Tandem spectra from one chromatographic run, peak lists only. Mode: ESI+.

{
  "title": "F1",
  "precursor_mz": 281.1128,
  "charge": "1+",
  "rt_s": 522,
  "ions": [[107.0489, 999], [130.0502, 760], [84.0445, 753], [147.0767, 143], [129.0656, 131], [152.0709, 125], [83.0600, 110], [56.0498, 70], [53.0389, 67], [114.0657, 56], [101.0714, 50], [168.0639, 46], [79.0545, 35], [122.0601, 18]]
}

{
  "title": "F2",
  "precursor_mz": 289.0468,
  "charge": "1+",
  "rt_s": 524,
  "ions": [[193.9983, 999], [289.0479, 550], [62.9295, 425], [122.9618, 155], [113.0604, 138], [114.0657, 121], [217.0141, 111], [123.9818, 88], [112.0499, 55], [175.9879, 46], [151.9771, 38], [71.0606, 33], [166.0041, 20], [109.9656, 18]]
}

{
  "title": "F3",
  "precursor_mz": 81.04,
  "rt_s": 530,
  "ions": [[54.0342, 999], [53.9977, 457], [67.0461, 28], [54.9205, 25]]
}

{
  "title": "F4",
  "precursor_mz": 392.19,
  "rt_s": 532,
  "ions": [[166.0730, 999], [114.0658, 915], [167.0556, 240], [124.0501, 71], [86.0710, 22], [142.0609, 21], [289.9216, 20], [149.0455, 17], [318.3406, 17], [131.8711, 15], [274.7210, 15]]
}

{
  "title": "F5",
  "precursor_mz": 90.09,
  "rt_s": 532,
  "ions": [[58.0656, 999], [72.0811, 575], [90.0913, 535], [73.0888, 166], [70.0649, 48]]
}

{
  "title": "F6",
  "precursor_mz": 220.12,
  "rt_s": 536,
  "ions": [[148.0614, 999], [220.1185, 981], [119.0351, 241], [136.0621, 129], [121.0509, 60], [137.0460, 52], [160.0623, 46], [202.1089, 45], [185.0815, 28], [92.0237, 23], [197.0006, 22], [176.0921, 21], [67.0289, 11], [94.0399, 11]]
}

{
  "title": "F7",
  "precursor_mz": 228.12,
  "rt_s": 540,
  "ions": [[114.0657, 999], [115.0695, 780], [115.0624, 139], [86.0712, 36], [87.0749, 16]]
}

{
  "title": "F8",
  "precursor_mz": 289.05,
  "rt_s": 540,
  "ions": [[193.9983, 999], [289.0477, 592], [62.9294, 447], [122.9617, 191], [217.0141, 123], [123.9819, 95], [112.0509, 58], [114.0658, 47], [175.9867, 44], [151.9773, 37], [113.0603, 30], [166.0033, 26], [109.9667, 25], [121.9667, 25]]
}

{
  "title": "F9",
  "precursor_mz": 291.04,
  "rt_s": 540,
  "ions": [[195.9972, 999], [291.0439, 551], [64.9276, 491], [124.9593, 190], [219.0137, 137], [125.9803, 110], [154.0469, 68], [112.0501, 47], [111.9644, 43], [153.9743, 43], [168.0019, 39], [177.9866, 31], [138.9755, 28], [114.0657, 15]]
}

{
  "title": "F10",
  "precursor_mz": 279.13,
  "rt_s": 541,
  "ions": [[166.0729, 999], [167.0557, 235], [114.0657, 106], [124.0501, 101], [142.0606, 39], [149.0452, 38], [149.0232, 31], [69.0449, 19], [107.0237, 18], [79.0294, 16], [55.0294, 12]]
}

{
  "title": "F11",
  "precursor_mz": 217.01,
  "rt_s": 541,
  "ions": [[193.9982, 999], [62.9290, 471], [217.0138, 185], [122.9617, 147], [123.9820, 65], [112.0501, 47], [151.9770, 32], [130.0645, 29], [175.9866, 26], [71.0601, 25], [109.9655, 22], [121.9653, 22], [166.0040, 18], [72.0804, 17]]
}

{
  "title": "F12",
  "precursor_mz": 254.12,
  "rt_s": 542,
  "ions": [[141.0652, 999], [95.0599, 296], [96.0682, 216], [114.0656, 54], [123.0560, 39], [68.0496, 23], [54.0341, 15]]
}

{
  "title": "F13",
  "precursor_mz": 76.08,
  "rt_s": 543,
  "ions": [[58.0655, 999], [59.0730, 625]]
}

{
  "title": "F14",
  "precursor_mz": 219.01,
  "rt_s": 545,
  "ions": [[195.9969, 999], [64.9274, 439], [219.0132, 174], [144.1028, 148], [124.9591, 110], [84.0445, 78], [125.9803, 60], [112.0510, 38], [130.0502, 33], [177.9866, 28], [71.0605, 27], [123.9649, 12], [153.9743, 12], [70.0288, 11]]
}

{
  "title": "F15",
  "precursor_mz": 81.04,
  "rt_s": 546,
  "ions": [[54.0343, 999], [53.9977, 342]]
}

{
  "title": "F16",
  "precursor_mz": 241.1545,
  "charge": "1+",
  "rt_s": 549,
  "ions": [[241.1532, 999], [58.0652, 284], [84.0810, 136], [70.0651, 58], [196.0963, 44], [128.1073, 30], [98.0960, 19], [100.1115, 13], [168.1010, 6], [144.1013, 6], [121.0280, 6], [81.0336, 5]]
}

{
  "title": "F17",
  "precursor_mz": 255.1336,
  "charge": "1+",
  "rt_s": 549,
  "ions": [[148.1123, 999], [175.1227, 927], [84.0810, 440], [94.0649, 229], [132.0808, 139], [120.0810, 136], [82.0652, 136], [133.0887, 134], [56.0498, 120], [158.0959, 107], [67.0544, 98], [169.0768, 97], [176.1075, 81], [146.0972, 79]]
}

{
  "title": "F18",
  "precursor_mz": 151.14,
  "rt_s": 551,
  "ions": [[76.0759, 999], [58.0655, 295], [59.0731, 238], [127.9957, 21]]
}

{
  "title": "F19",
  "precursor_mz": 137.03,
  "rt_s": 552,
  "ions": [[55.0184, 999], [73.0284, 718], [65.0060, 322], [119.0164, 260], [119.0347, 131], [110.0344, 130], [94.0398, 32], [94.0649, 27], [82.0398, 18], [126.9555, 17], [66.9077, 16], [118.9377, 15], [67.9470, 15], [53.9067, 13]]
}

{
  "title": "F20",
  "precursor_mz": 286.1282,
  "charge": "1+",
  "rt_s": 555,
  "ions": [[85.0287, 999], [110.0598, 628], [125.0229, 491], [286.1291, 472], [209.0443, 471], [227.0554, 214], [79.0179, 126], [69.0337, 105], [97.0285, 88], [144.1017, 77], [60.0811, 69], [84.0802, 49], [57.0336, 47], [209.0644, 21]]
}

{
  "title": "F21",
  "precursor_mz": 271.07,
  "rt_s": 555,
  "ions": [[140.0163, 999], [182.0269, 386], [96.0444, 359], [208.0416, 171], [166.0325, 117], [112.0218, 96], [149.0058, 51], [121.0105, 38], [139.0500, 35], [225.0696, 31], [271.0737, 31], [254.0481, 22], [68.0496, 18]]
}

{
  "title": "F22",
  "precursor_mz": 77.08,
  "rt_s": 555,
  "ions": [[59.0688, 999], [60.0766, 637], [77.0788, 298], [58.0655, 17]]
}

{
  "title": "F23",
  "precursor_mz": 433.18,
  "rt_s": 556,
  "ions": [[76.0754, 999], [58.0652, 516], [59.0732, 311], [82.9559, 10]]
}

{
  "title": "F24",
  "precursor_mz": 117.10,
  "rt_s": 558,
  "ions": [[76.0759, 999], [58.0654, 911], [59.0730, 496]]
}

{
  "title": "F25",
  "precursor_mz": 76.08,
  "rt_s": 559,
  "ions": [[58.0655, 999], [59.0730, 608]]
}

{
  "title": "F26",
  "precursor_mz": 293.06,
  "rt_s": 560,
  "ions": [[248.0346, 999], [293.0558, 459], [204.0086, 286], [285.6981, 29], [254.2826, 26], [126.1105, 24]]
}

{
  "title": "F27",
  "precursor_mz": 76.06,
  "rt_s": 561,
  "ions": [[58.0654, 999], [59.0730, 603]]
}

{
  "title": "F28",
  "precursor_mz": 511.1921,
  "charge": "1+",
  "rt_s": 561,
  "ions": [[202.0875, 999], [156.0815, 850], [174.0921, 314], [208.1127, 118], [194.0953, 112], [184.0752, 95], [254.1166, 94], [193.0885, 73], [128.0613, 71], [318.1339, 66], [154.0652, 64], [180.0811, 52], [129.0696, 51], [300.1232, 45]]
}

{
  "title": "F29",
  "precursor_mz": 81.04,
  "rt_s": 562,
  "ions": [[54.0343, 999], [53.9977, 276], [75.0104, 32]]
}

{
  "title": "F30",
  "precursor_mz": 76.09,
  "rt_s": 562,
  "ions": [[58.0654, 999], [59.0734, 581]]
}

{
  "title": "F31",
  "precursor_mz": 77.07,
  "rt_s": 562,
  "ions": [[59.0688, 999], [60.0766, 659], [58.0656, 18]]
}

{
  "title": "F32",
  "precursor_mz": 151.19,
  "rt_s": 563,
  "ions": [[76.0759, 999], [58.0655, 330], [59.0731, 270]]
}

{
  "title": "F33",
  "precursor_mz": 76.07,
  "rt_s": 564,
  "ions": [[58.0655, 999], [59.0734, 596]]
}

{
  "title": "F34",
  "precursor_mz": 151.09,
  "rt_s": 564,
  "ions": [[76.0759, 999], [58.0655, 290], [59.0731, 241]]
}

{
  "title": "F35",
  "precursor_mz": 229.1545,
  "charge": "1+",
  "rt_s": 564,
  "ions": [[229.1532, 999], [70.0651, 588], [142.0866, 256], [58.0652, 96], [96.0810, 80], [60.0810, 50], [114.0555, 39], [68.0496, 23], [114.0911, 22], [59.0730, 11], [124.0762, 11], [76.0753, 8], [116.0710, 7], [55.0182, 6]]
}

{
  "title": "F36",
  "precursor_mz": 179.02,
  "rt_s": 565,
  "ions": [[156.0074, 999], [58.0656, 477], [119.9916, 159], [104.9681, 103], [59.0730, 44], [87.0441, 37], [90.9160, 32], [138.0494, 25], [62.9293, 23], [149.9608, 18], [112.1140, 18], [66.9140, 15]]
}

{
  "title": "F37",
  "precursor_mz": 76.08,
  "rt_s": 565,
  "ions": [[58.0654, 999], [59.0734, 621]]
}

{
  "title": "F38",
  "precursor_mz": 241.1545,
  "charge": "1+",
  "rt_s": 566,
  "ions": [[241.1534, 999], [58.0653, 283], [84.0811, 125], [70.0650, 55], [196.0964, 47], [128.1071, 34], [98.0961, 22], [144.1030, 11], [168.1012, 10], [81.0330, 9], [166.0833, 6], [100.1125, 5]]
}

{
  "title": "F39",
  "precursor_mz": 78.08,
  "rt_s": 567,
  "ions": [[58.0654, 999], [59.0733, 627], [78.0796, 297], [60.0720, 166], [61.0799, 131], [60.0658, 61], [61.0736, 39]]
}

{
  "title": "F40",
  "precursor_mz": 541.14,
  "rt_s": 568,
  "ions": [[140.0161, 999], [96.0443, 362], [182.0268, 318], [271.0734, 281], [208.0417, 147], [166.0325, 130], [254.0478, 109], [225.0695, 107], [112.0217, 97], [149.0056, 50], [121.0103, 40], [68.0491, 12], [85.0107, 11]]
}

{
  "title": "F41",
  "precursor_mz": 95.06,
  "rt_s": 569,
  "ions": [[53.9977, 999], [54.0343, 456], [95.0600, 124], [58.8900, 23], [56.0080, 21]]
}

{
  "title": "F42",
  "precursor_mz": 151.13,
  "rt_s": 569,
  "ions": [[76.0759, 999], [58.0655, 314], [59.0731, 259]]
}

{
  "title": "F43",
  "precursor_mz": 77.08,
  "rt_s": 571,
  "ions": [[59.0688, 999], [60.0766, 670], [77.0788, 306], [58.0656, 15]]
}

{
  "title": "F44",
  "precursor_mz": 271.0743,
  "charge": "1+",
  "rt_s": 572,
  "ions": [[140.0163, 999], [182.0269, 380], [96.0443, 364], [208.0416, 188], [166.0324, 122], [112.0219, 88], [149.0057, 55], [121.0103, 39], [271.0734, 30], [225.0701, 27], [68.0497, 23], [254.0476, 22], [82.0286, 14], [133.0524, 13]]
}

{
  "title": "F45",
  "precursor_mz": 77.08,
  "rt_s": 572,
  "ions": [[59.0688, 999], [60.0766, 649], [77.0789, 318], [58.0658, 18]]
}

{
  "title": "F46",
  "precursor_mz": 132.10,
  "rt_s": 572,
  "ions": [[132.1026, 999], [86.0961, 828], [58.0656, 590], [59.0731, 330], [104.0490, 74]]
}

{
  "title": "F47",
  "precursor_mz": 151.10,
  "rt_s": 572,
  "ions": [[76.0759, 999], [58.0656, 329], [59.0731, 282]]
}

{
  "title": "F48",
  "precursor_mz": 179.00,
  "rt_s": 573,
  "ions": [[156.0074, 999], [119.9916, 556], [58.0656, 532], [104.9681, 367], [90.9160, 154], [122.9784, 115], [102.9524, 87], [160.9940, 43], [59.0730, 40], [151.9806, 37], [62.9293, 31], [100.9366, 29], [136.9940, 26], [106.9470, 22]]
}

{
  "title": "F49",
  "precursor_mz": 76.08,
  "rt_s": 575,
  "ions": [[58.0655, 999], [59.0731, 594]]
}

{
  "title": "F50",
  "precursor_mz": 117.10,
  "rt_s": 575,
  "ions": [[76.0759, 999], [58.0655, 881], [59.0734, 509]]
}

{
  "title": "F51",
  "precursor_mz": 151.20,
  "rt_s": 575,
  "ions": [[76.0759, 999], [58.0656, 332], [59.0731, 269]]
}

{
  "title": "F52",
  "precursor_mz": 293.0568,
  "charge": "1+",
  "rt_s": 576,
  "ions": [[248.0345, 999], [293.0549, 479], [204.0082, 307], [276.0343, 40], [232.0427, 17]]
}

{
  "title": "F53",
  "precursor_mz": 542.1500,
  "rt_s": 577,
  "ions": [[140.0162, 999], [96.0443, 410], [141.0195, 298], [271.0738, 286], [182.0270, 241], [272.0755, 217], [183.0305, 101], [97.0476, 86], [112.0218, 83], [208.0446, 80], [166.0325, 74], [254.0482, 71], [191.8154, 48], [203.1738, 47]]
}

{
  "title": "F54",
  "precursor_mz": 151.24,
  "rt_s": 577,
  "ions": [[76.0759, 999], [58.0656, 325], [59.0731, 238]]
}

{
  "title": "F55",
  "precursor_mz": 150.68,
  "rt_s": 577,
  "ions": [[76.0759, 999], [58.0656, 222], [59.0731, 174]]
}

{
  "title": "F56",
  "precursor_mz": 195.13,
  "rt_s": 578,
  "ions": [[76.0759, 999], [58.0655, 390], [59.0731, 277]]
}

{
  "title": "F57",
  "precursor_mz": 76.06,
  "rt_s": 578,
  "ions": [[58.0655, 999], [59.0731, 638]]
}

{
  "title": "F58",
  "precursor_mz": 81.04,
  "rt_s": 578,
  "ions": [[54.0344, 999], [53.9977, 316], [62.9369, 49], [69.9139, 34]]
}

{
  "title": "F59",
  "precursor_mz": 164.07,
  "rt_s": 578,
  "ions": [[100.0242, 999], [118.0348, 580], [164.0718, 380], [123.0406, 181], [141.0513, 60], [138.9585, 41], [89.0938, 39], [93.9465, 36]]
}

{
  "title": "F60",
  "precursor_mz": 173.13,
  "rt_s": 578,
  "ions": [[86.0968, 999], [98.0574, 829], [132.1026, 206], [111.9431, 61], [51.9158, 45]]
}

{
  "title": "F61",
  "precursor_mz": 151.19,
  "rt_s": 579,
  "ions": [[76.0759, 999], [58.0656, 351], [59.0731, 276]]
}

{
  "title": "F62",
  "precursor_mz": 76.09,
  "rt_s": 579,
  "ions": [[58.0655, 999], [59.0735, 577]]
}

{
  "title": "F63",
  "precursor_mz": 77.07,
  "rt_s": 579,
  "ions": [[59.0689, 999], [60.0767, 675], [58.0656, 18]]
}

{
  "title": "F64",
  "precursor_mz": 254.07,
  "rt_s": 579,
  "ions": [[179.0042, 999], [119.9915, 368], [104.9681, 203], [140.0161, 117], [90.9160, 69], [96.0443, 46], [122.9784, 41], [160.9940, 40], [136.9940, 24], [58.0655, 15], [106.9481, 15], [151.9806, 14], [102.9524, 13], [189.8129, 12]]
}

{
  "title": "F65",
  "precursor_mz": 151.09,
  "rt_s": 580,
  "ions": [[76.0759, 999], [58.0656, 319], [59.0731, 268]]
}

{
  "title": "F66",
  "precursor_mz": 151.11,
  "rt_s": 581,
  "ions": [[76.0759, 999], [58.0655, 374], [59.0734, 285]]
}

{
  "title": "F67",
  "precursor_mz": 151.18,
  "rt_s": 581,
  "ions": [[76.0759, 999], [58.0655, 306], [59.0734, 235]]
}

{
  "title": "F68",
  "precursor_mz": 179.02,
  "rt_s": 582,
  "ions": [[119.9917, 999], [104.9683, 744], [156.0076, 422], [90.9162, 251], [58.0653, 192], [102.9526, 190], [122.9786, 178], [100.9367, 126], [160.9941, 109], [136.9939, 94], [106.9468, 67], [130.9467, 57], [151.9804, 53], [120.9637, 37]]
}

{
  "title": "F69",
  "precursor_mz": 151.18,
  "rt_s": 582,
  "ions": [[76.0759, 999], [58.0656, 323], [59.0731, 246]]
}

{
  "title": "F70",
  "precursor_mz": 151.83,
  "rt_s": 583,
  "ions": [[76.0754, 999], [77.0789, 956], [58.0656, 333], [59.0687, 298], [60.0767, 273], [59.0730, 268]]
}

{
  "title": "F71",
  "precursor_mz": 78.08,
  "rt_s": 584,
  "ions": [[58.0655, 999], [59.0731, 581], [78.0799, 280], [60.0722, 162], [61.0800, 110], [61.0737, 50], [60.0660, 49]]
}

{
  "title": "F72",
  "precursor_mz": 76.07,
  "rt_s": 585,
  "ions": [[58.0655, 999], [59.0734, 602]]
}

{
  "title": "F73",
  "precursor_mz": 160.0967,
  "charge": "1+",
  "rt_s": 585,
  "ions": [[160.0968, 999], [98.0962, 383], [83.0730, 168], [58.0652, 92], [84.0805, 54], [82.0653, 50], [114.0911, 26], [142.0866, 20], [88.0393, 10], [72.0810, 9], [103.0625, 9], [100.0754, 8]]
}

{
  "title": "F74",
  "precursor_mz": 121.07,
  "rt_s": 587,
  "ions": [[59.0688, 999], [121.0684, 501], [58.0656, 348], [104.0661, 82], [103.0583, 57], [75.0634, 15], [61.0397, 12]]
}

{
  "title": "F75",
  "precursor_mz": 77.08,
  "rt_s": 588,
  "ions": [[59.0688, 999], [60.0766, 668], [77.0789, 296], [58.0655, 15]]
}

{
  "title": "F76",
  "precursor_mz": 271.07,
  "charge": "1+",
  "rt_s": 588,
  "ions": [[140.0162, 999], [182.0268, 376], [96.0443, 368], [208.0415, 187], [166.0323, 109], [112.0217, 83], [149.0058, 51], [121.0104, 43], [225.0694, 30], [254.0471, 27], [68.0496, 12], [85.0107, 11]]
}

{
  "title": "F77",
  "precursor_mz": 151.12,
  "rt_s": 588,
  "ions": [[76.0759, 999], [58.0655, 304], [59.0731, 274]]
}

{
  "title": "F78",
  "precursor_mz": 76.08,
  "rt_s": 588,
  "ions": [[58.0655, 999], [59.0730, 604]]
}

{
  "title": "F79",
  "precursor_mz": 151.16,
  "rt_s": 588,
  "ions": [[76.0759, 999], [58.0655, 327], [59.0730, 255]]
}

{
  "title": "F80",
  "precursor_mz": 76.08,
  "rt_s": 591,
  "ions": [[58.0654, 999], [59.0734, 582]]
}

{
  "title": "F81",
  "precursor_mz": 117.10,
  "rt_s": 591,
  "ions": [[76.0758, 999], [58.0654, 897], [59.0734, 533]]
}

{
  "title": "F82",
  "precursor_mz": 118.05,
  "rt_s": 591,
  "ions": [[58.0656, 999], [59.0731, 661], [72.0810, 38]]
}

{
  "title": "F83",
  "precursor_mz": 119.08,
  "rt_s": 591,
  "ions": [[59.0687, 999], [58.0656, 672], [60.0766, 626], [59.0730, 404], [59.0625, 145], [60.0704, 95], [73.0839, 50]]
}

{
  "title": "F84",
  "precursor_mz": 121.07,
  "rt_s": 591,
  "ions": [[61.0398, 999], [59.0688, 837], [121.0684, 471], [58.0656, 298], [104.0659, 75], [103.0583, 59]]
}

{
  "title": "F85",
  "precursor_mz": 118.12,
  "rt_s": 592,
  "ions": [[58.0656, 999], [59.0731, 566], [72.0804, 44]]
}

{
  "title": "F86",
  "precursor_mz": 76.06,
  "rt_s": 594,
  "ions": [[58.0655, 999], [59.0730, 620]]
}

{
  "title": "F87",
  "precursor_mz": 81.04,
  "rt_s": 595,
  "ions": [[54.0343, 999], [53.9977, 364], [50.9903, 30]]
}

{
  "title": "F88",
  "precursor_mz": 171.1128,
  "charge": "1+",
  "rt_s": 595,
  "ions": [[125.1077, 999], [171.1134, 858], [84.0810, 209], [108.0807, 128], [57.0575, 100], [130.0869, 92], [72.0444, 74], [89.0707, 44], [100.1124, 43], [55.0546, 43], [125.0705, 28], [154.0866, 25], [111.0919, 24], [58.0655, 18]]
}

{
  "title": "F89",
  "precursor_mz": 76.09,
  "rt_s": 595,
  "ions": [[58.0655, 999], [59.0734, 554]]
}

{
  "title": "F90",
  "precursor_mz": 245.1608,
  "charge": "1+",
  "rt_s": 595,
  "ions": [[245.1595, 999], [70.0650, 605], [71.0606, 294], [158.0812, 263], [115.0872, 146], [157.0981, 138], [175.1076, 136], [116.0710, 129], [214.1200, 126], [71.0491, 103], [72.0810, 86], [112.0757, 45], [203.1517, 40], [126.0661, 39]]
}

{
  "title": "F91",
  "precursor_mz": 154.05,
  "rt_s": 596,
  "ions": [[154.0504, 999], [109.0526, 247], [80.0493, 122], [126.0553, 100], [96.0447, 91], [136.0394, 59], [113.0431, 52], [108.0444, 47], [110.0597, 36], [141.0417, 34], [95.0363, 26], [112.0386, 26], [68.0129, 23], [92.0496, 13]]
}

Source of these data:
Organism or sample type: Homo sapiens
Mass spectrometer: Q Exactive
Study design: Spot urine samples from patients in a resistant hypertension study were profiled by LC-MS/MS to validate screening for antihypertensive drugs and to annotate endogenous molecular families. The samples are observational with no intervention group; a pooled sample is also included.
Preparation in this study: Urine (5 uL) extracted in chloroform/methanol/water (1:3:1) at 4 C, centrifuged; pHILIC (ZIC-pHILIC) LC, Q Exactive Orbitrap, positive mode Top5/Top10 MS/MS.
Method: pHILIC, Q Exactive, positive mode MS/MS
Material: urine
Clinical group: resistant hypertension patients
Smoking: NonSmoker
Extract: chloroform/methanol/water (1:3:1)
Title: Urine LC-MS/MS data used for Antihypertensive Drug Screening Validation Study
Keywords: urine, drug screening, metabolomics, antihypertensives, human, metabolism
